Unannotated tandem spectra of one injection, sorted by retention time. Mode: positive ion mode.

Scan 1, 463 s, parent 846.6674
<pre>
184.074: 12
661.609: 99
667.639: 9
788.611: 100
829.692: 9
</pre>

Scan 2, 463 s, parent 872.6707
<pre>
687.625: 100
814.632: 21
</pre>

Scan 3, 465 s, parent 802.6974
<pre>
184.074: 5
264.270: 14
265.273: 14
266.277: 6
591.589: 4
592.594: 10
602.588: 9
603.591: 18
604.593: 45
605.551: 6
606.609: 7
620.597: 10
621.601: 19
622.605: 58
640.620: 14
782.650: 4
783.651: 3
784.653: 100
</pre>

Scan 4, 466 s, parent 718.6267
<pre>
100.113: 26
184.072: 66
313.269: 2
340.296: 9
371.311: 9
379.284: 5
463.297: 3
575.525: 5
576.540: 3
577.510: 66
577.544: 22
577.586: 6
603.521: 5
718.637: 100
</pre>

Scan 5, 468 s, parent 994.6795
<pre>
116.968: 2
195.036: 39
602.577: 3
620.599: 5
638.608: 1
675.626: 2
782.648: 18
800.667: 11
994.686: 100
</pre>

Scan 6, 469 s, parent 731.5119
<pre>
135.117: 4
265.252: 5
266.256: 4
294.316: 8
295.319: 7
307.300: 11
308.302: 14
339.288: 100
340.292: 94
392.291: 82
393.295: 80
462.297: 13
463.301: 15
466.328: 4
467.331: 5
572.546: 3
589.554: 10
590.555: 78
713.564: 13
729.226: 6
</pre>

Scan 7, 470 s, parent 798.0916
<pre>
262.252: 23
263.254: 14
264.269: 5
599.593: 12
616.602: 6
617.607: 38
618.607: 4
779.654: 100
780.658: 8
</pre>

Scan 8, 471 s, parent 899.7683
<pre>
264.270: 6
480.332: 3
590.572: 3
602.582: 23
620.597: 29
638.603: 4
714.647: 16
782.648: 100
800.656: 19
841.647: 5
899.758: 66
</pre>

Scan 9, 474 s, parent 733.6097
<pre>
308.299: 3
339.288: 20
340.292: 40
341.295: 38
342.297: 18
392.293: 9
393.294: 18
394.298: 18
395.300: 9
590.557: 5
591.567: 12
592.571: 100
715.569: 6
</pre>

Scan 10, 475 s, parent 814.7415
<pre>
86.098: 3
125.000: 8
184.073: 100
184.963: 5
185.076: 35
634.621: 4
796.677: 33
812.071: 12
</pre>

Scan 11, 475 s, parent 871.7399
<pre>
184.073: 19
264.269: 4
604.603: 9
766.651: 22
784.664: 13
795.676: 8
813.681: 100
871.736: 66
</pre>

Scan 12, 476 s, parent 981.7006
<pre>
184.074: 15
787.664: 100
981.696: 21
</pre>

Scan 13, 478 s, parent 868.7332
<pre>
59.063: 4
264.269: 5
612.607: 4
630.616: 17
648.627: 2
792.668: 38
810.677: 11
865.944: 1
868.730: 100
</pre>

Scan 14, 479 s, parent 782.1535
<pre>
184.073: 25
262.252: 4
264.270: 18
292.305: 5
339.281: 8
361.266: 8
362.282: 9
364.258: 20
388.258: 11
389.294: 5
390.273: 56
390.311: 10
391.320: 48
392.291: 32
393.332: 100
395.129: 5
395.353: 48
398.806: 4
419.351: 30
420.314: 8
421.329: 13
428.148: 4
446.328: 6
464.325: 9
465.366: 4
516.351: 5
518.362: 6
599.491: 18
602.566: 18
602.607: 8
640.574: 5
641.580: 75
641.608: 12
723.510: 7
764.602: 9
764.660: 8
</pre>

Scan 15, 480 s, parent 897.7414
<pre>
207.999: 8
264.269: 12
612.606: 12
630.616: 40
648.628: 4
690.649: 5
712.630: 12
792.668: 100
810.678: 54
837.650: 3
839.697: 9
897.745: 34
</pre>

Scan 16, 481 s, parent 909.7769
<pre>
264.269: 10
612.605: 9
630.614: 40
648.628: 6
792.667: 100
810.678: 48
909.780: 50
</pre>

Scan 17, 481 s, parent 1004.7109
<pre>
116.968: 1
195.036: 26
264.269: 2
612.605: 4
614.614: 1
630.617: 15
648.627: 3
792.670: 39
810.602: 3
810.681: 18
1004.704: 100
</pre>

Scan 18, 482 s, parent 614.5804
<pre>
313.273: 16
314.276: 28
315.279: 18
339.288: 14
340.292: 30
341.295: 23
578.521: 3
579.524: 100
597.533: 9
</pre>

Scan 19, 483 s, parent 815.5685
<pre>
124.999: 4
184.072: 53
185.075: 10
186.077: 4
252.267: 3
264.267: 15
265.271: 11
605.604: 11
616.601: 12
617.603: 48
619.619: 8
634.612: 14
635.614: 63
653.629: 8
796.665: 4
797.665: 100
813.077: 6
</pre>

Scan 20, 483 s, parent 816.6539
<pre>
124.999: 3
184.072: 37
185.075: 9
186.077: 1
264.268: 3
265.271: 3
606.607: 2
616.601: 2
617.605: 4
618.608: 10
620.623: 1
634.611: 2
635.614: 4
636.618: 12
654.631: 2
798.670: 35
814.048: 5
816.659: 100
</pre>

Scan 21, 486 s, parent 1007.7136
<pre>
184.072: 12
813.682: 100
1007.711: 29
</pre>

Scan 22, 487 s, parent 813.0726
<pre>
184.074: 18
266.284: 4
284.295: 8
614.619: 6
632.631: 86
633.638: 8
650.641: 100
651.646: 11
794.676: 17
</pre>

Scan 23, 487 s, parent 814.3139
<pre>
184.074: 100
185.076: 13
264.269: 12
604.597: 6
616.601: 28
632.631: 7
633.636: 25
634.620: 46
650.644: 7
651.647: 29
652.649: 30
796.666: 80
</pre>

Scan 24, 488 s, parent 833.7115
<pre>
184.073: 37
394.404: 5
618.607: 12
634.615: 3
635.618: 5
636.622: 46
648.605: 12
653.651: 4
654.637: 66
775.633: 10
798.668: 64
816.683: 100
</pre>

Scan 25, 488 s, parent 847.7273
<pre>
184.073: 10
650.636: 19
661.610: 9
662.613: 100
667.640: 8
668.650: 42
685.648: 6
789.614: 9
789.680: 46
830.698: 47
</pre>

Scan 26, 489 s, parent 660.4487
<pre>
81.074: 5
145.098: 6
262.249: 100
267.272: 17
276.272: 26
280.258: 52
287.227: 35
339.288: 28
569.339: 12
642.583: 13
642.620: 20
643.559: 52
643.595: 13
645.517: 13
</pre>

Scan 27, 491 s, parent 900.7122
<pre>
184.073: 9
715.656: 12
842.660: 100
900.701: 31
</pre>

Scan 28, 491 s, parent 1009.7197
<pre>
184.072: 14
815.697: 100
1009.721: 23
</pre>

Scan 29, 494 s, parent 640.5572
<pre>
337.276: 7
338.276: 14
339.285: 16
340.292: 14
341.302: 16
342.308: 17
343.312: 14
367.284: 15
369.299: 15
381.301: 4
395.315: 11
397.330: 7
521.453: 19
535.467: 6
549.489: 5
604.534: 3
605.539: 100
622.608: 8
623.554: 8
640.560: 92
</pre>

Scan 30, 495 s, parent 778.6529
<pre>
81.071: 1
195.037: 4
195.136: 2
237.216: 1
389.305: 3
479.375: 18
493.392: 4
505.388: 41
507.402: 39
519.443: 2
533.419: 11
535.420: 2
535.450: 2
547.468: 7
549.483: 25
561.472: 2
575.503: 4
589.483: 1
589.523: 1
603.546: 2
605.547: 1
743.628: 2
761.625: 18
778.645: 100
</pre>

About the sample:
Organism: Mus musculus
Genotype: wild type
Time: 36 weeks of age
Material: sciatic nerve
Strain: BTBR
Treatment: control diet
Method: QTOF positive mode
Data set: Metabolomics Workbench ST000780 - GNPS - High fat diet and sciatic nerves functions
